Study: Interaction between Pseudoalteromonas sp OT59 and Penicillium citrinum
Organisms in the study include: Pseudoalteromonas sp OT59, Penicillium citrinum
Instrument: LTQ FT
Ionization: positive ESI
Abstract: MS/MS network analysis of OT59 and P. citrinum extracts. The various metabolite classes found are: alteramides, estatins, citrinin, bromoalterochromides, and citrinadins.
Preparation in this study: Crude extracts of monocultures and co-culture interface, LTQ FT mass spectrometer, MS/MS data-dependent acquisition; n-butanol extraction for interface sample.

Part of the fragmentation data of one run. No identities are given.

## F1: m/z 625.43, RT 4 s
strong (>30%): 449.3625 576.4431 594.4608
medium (5-30%): 431.4093 607.3187

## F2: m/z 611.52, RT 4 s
strong (>30%): 431.3495 449.3438 562.4245 580.3695
medium (5-30%): 593.4485

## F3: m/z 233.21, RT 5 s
strong (>30%): 147.0238 191.1065 205.0750 215.1143
medium (5-30%): 118.9933 135.1169 137.0099 163.1614 165.0677 177.0030 187.1438 189.0589 218.0013 226.1955

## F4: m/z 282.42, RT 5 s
strong (>30%): 253.9096 254.7395
medium (5-30%): 266.0443 267.0197
weak (<5%): 246.8724

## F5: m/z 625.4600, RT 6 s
strong (>30%): 449.3263 576.4252 594.4441
medium (5-30%): 431.3471 607.4739

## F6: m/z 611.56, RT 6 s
strong (>30%): 431.3776 449.3160 562.3884 580.3954
medium (5-30%): 593.4291

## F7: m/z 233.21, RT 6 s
strong (>30%): 147.1202 191.0896 205.0934 215.0385
medium (5-30%): 119.1078 137.1129 163.0772 165.1136 176.9953 187.0637 218.0002
weak (<5%): 135.1364 149.1557 189.1791

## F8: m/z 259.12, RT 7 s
strong (>30%): 198.8376 200.8779
medium (5-30%): 82.9561 184.9638 215.0956 216.0821 241.1045
weak (<5%): 80.9308 140.8564

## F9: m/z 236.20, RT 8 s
strong (>30%): 218.0432 220.9956
medium (5-30%): 109.9766 163.1361 165.9852 167.0979 179.9942 191.1473 208.1224
weak (<5%): 110.9731 206.0682 221.7520

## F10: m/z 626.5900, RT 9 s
strong (>30%): 449.3457 576.4418 594.4659 595.4757
medium (5-30%): 431.3297 432.3813 450.4050 510.3226 577.4704 607.4908

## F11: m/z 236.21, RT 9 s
strong (>30%): 218.2124 221.0378
medium (5-30%): 163.1684 166.0154 167.0644 176.0486 200.0336 219.2361 222.1483
weak (<5%): 80.8965

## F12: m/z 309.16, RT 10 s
strong (>30%): 252.0239 291.0983
medium (5-30%): 250.9302 292.1428
weak (<5%): 237.0590

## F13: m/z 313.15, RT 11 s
strong (>30%): 288.6860
medium (5-30%): 120.1300 196.8644 254.9088 281.1666 295.1429
weak (<5%): 261.7253

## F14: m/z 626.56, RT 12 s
strong (>30%): 449.3026 576.4185 594.4670 595.4696
medium (5-30%): 431.3180 432.4939 450.3727 510.3209 577.4026 607.4377

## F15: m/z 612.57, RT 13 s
strong (>30%): 431.3465 449.3291 562.4155 580.4106 581.4331
medium (5-30%): 432.3433 450.3192 563.5145 593.4313

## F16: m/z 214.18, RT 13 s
strong (>30%): 199.0439
medium (5-30%): 159.0085 185.0473 186.0605 197.1692

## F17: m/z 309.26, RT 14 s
strong (>30%): 252.0594
medium (5-30%): 251.0687 253.1380 291.0809 292.1716
weak (<5%): 237.1845

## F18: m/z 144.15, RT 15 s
strong (>30%): 83.9198 98.0927
medium (5-30%): 57.9592 87.9639 101.9337 115.9568 126.0487
weak (<5%): 99.0658

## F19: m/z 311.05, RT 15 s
strong (>30%): 252.9911 292.1348 293.1116
medium (5-30%): 193.1534 252.0542 254.0761 265.1859 275.2540
weak (<5%): 251.0224 267.1252 283.0765

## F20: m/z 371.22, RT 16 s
strong (>30%): 254.8267 333.2705 335.2877 355.1756
medium (5-30%): 283.2522 313.0325
weak (<5%): 311.1111

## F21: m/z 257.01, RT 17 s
strong (>30%): 198.7827 214.0431
medium (5-30%): 196.8632 215.0781

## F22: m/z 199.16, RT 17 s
strong (>30%): 80.8850 82.8714
medium (5-30%): 103.9281 142.9151
weak (<5%): 181.0617

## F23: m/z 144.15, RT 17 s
strong (>30%): 84.0136 97.9720
medium (5-30%): 57.9374 88.0565 99.0028 102.0495 115.9436
weak (<5%): 126.0053

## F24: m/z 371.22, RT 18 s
strong (>30%): 254.8071 333.2200 335.2940 355.0708
medium (5-30%): 282.2798 283.1268 313.0265 334.2505 353.2449
weak (<5%): 311.0094

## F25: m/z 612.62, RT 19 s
strong (>30%): 431.2938 449.3387 562.4371 580.4139 581.4103
medium (5-30%): 432.3550 450.4398 563.4349 593.3865

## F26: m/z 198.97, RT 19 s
strong (>30%): 82.9008 104.0338
medium (5-30%): 130.9425 142.9196 181.1315
weak (<5%): 172.0778

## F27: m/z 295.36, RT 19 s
strong (>30%): 237.1264 238.0995 251.0174
medium (5-30%): 236.2469 239.0744 277.1010
weak (<5%): 206.9896 252.0923

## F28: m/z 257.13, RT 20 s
strong (>30%): 198.8236 214.0422
medium (5-30%): 196.7757 215.1291

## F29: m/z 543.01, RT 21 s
strong (>30%): 499.3754 516.6766
medium (5-30%): 426.9678 483.3293 484.5666 498.6579 506.4946 515.4688 524.2560 525.3702
weak (<5%): 311.3063 424.7091 486.2589

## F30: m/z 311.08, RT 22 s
strong (>30%): 252.9919 292.1438 293.1612
medium (5-30%): 193.1479 252.0759 254.0324 265.1121 275.2110
weak (<5%): 250.9823 267.1243
